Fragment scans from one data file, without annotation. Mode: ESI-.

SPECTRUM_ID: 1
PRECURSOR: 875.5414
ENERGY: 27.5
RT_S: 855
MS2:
87.0086[14]
61.9883[100]
END

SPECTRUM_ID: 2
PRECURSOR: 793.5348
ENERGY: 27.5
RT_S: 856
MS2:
279.2319[5]
255.2335[6]
61.9883[100]
END

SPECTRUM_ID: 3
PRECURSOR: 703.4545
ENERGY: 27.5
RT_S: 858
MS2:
279.2318[19]
269.2112[20]
256.2361[15]
255.2328[53]
152.9959[70]
78.9591[100]
68.8886[19]
61.9883[79]
END

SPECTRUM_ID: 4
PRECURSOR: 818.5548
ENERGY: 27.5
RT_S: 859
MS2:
279.2330[7]
255.2330[6]
78.9590[3]
61.9883[100]
END

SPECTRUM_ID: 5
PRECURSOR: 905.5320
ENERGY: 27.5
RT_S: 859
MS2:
146.9660[100]
98.3359[4]
68.7861[4]
END

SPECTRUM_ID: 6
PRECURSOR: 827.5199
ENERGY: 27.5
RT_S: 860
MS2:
329.2492[20]
301.2175[5]
285.2594[9]
283.2648[7]
255.2335[36]
196.0375[5]
140.0117[6]
78.9590[7]
61.9883[100]
END

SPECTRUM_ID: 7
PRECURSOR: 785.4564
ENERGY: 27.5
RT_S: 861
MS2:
303.2336[4]
255.2332[3]
152.9962[2]
78.9590[3]
61.9883[100]
END

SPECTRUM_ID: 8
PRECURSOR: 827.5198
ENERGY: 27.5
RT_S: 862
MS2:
329.2490[22]
301.2166[8]
285.2589[10]
283.2639[15]
279.2319[6]
255.2325[31]
140.0127[7]
78.9589[9]
61.9883[100]
END

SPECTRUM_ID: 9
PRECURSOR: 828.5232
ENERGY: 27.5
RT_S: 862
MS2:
329.2483[10]
281.2489[20]
279.2330[31]
256.2362[11]
255.2328[23]
78.9590[11]
61.9883[100]
END

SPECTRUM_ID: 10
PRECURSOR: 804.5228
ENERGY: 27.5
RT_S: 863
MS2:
306.2522[23]
305.2481[26]
280.2365[28]
279.2332[35]
256.2366[18]
255.2333[45]
78.9590[20]
61.9883[100]
END

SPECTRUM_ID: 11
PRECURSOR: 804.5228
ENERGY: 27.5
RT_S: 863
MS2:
306.2525[22]
305.2494[24]
279.2321[32]
256.2359[18]
255.2326[40]
78.9592[21]
61.9883[100]
END

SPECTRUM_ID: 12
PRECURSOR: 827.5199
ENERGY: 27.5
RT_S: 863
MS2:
329.2481[19]
301.2172[6]
283.2639[13]
255.2327[32]
78.9590[7]
61.9883[100]
END

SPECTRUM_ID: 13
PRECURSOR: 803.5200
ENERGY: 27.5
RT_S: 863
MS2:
305.2485[57]
280.2363[52]
279.2329[98]
256.2363[19]
255.2329[57]
78.9590[15]
61.9883[100]
END

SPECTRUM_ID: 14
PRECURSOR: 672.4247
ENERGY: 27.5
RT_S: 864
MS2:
392.2290[5]
391.2247[6]
281.2486[4]
280.2367[15]
279.2326[16]
256.2362[38]
255.2328[100]
237.1495[29]
219.1383[6]
211.1340[5]
209.1546[5]
152.9959[44]
96.9695[5]
78.9590[35]
61.9883[30]
END

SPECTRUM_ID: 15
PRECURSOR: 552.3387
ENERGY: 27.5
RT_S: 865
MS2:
327.2331[18]
283.2437[22]
255.2328[65]
242.0432[11]
196.0378[7]
152.9958[15]
140.0119[14]
101.0243[7]
78.9590[34]
68.8985[6]
61.9883[100]
END

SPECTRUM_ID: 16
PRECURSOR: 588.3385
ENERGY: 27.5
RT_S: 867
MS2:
237.1492[21]
141.0553[24]
61.9883[100]
END

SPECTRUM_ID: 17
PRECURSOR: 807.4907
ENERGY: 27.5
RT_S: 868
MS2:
303.2323[11]
255.2325[8]
78.9590[6]
61.9883[100]
END

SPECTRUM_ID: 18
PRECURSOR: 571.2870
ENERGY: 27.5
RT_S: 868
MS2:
304.2362[100]
303.2321[43]
101.0244[67]
78.9589[48]
61.9883[95]
END

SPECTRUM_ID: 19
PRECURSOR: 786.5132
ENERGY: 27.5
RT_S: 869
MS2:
304.2353[7]
303.2333[7]
283.2636[5]
279.2327[5]
255.2324[7]
152.9957[6]
78.9591[8]
61.9883[100]
END

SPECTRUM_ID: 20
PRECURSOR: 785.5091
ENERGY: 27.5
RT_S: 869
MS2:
436.2834[2]
303.2330[19]
259.2438[3]
255.2327[5]
152.9959[4]
78.9590[6]
61.9883[100]
END

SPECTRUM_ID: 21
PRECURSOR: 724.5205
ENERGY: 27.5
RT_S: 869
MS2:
305.2396[18]
304.2362[44]
303.2336[29]
255.2332[15]
152.9960[11]
78.9589[18]
61.9883[100]
END

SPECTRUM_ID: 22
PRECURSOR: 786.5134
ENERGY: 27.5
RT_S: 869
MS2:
304.2360[6]
303.2318[8]
283.2641[5]
255.2330[9]
78.9590[10]
61.9883[100]
END

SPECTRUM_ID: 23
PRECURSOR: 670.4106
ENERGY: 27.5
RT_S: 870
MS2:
255.2329[18]
239.2378[16]
78.9590[23]
61.9883[100]
END

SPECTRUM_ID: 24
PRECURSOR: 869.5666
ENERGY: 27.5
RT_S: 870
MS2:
115.0401[2]
61.9883[100]
END

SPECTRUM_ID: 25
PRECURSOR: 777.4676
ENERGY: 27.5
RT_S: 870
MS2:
255.2339[3]
78.9590[2]
61.9883[100]
END

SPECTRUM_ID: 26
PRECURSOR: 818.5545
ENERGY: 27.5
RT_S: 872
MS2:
305.2487[2]
279.2326[5]
255.2332[6]
78.9592[4]
61.9883[100]
END

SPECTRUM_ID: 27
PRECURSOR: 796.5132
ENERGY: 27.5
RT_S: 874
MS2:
303.2325[34]
255.2328[19]
152.9961[18]
146.9659[14]
78.9590[39]
61.9883[100]
END

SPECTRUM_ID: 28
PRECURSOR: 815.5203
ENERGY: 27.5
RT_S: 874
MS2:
303.2328[35]
269.2489[29]
146.9659[18]
78.9590[21]
61.9883[100]
END

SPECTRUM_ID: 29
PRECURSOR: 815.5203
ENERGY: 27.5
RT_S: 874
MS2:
303.2328[46]
269.2480[35]
255.2325[13]
146.9660[21]
78.9589[18]
61.9883[100]
END

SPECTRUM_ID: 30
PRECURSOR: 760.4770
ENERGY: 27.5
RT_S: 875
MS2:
391.2250[13]
305.2481[21]
255.2330[92]
152.9958[50]
78.9591[37]
72.9929[12]
61.9883[100]
END

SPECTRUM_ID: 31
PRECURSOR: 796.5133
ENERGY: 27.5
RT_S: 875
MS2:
329.2493[19]
303.2324[35]
269.2112[10]
255.2333[17]
152.9958[19]
146.9661[16]
78.9590[38]
61.9883[100]
END

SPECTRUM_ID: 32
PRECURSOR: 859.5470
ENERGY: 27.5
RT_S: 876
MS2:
75.0088[10]
61.9883[100]
END

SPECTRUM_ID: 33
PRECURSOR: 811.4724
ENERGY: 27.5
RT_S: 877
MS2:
329.2485[8]
303.2328[13]
284.2683[4]
283.2637[7]
255.2326[5]
152.9960[8]
78.9590[11]
61.9883[100]
END

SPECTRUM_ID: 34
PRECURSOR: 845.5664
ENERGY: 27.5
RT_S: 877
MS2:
87.0088[5]
61.9883[100]
END

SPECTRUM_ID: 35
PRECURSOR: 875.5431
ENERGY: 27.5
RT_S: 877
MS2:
98.3348[5]
61.9883[100]
END

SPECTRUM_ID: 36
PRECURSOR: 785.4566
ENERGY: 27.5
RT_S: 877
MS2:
303.2333[11]
255.2334[8]
152.9956[6]
78.9590[8]
61.9883[100]
END

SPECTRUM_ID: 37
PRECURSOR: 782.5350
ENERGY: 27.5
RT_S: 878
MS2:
305.2487[27]
255.2326[33]
152.9957[6]
146.9659[21]
78.9591[14]
61.9883[100]
END

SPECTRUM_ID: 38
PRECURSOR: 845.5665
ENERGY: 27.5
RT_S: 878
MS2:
87.0087[4]
61.9883[100]
END

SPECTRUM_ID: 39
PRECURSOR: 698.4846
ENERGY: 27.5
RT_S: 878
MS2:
306.2512[4]
281.2489[5]
280.2354[3]
279.2322[5]
256.2364[12]
255.2328[21]
237.1494[3]
152.9958[16]
146.9660[13]
78.9590[13]
61.9883[100]
END

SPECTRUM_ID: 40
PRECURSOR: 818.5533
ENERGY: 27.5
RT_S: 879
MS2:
305.2492[6]
279.2324[4]
255.2333[10]
146.9659[4]
78.9588[4]
61.9883[100]
END
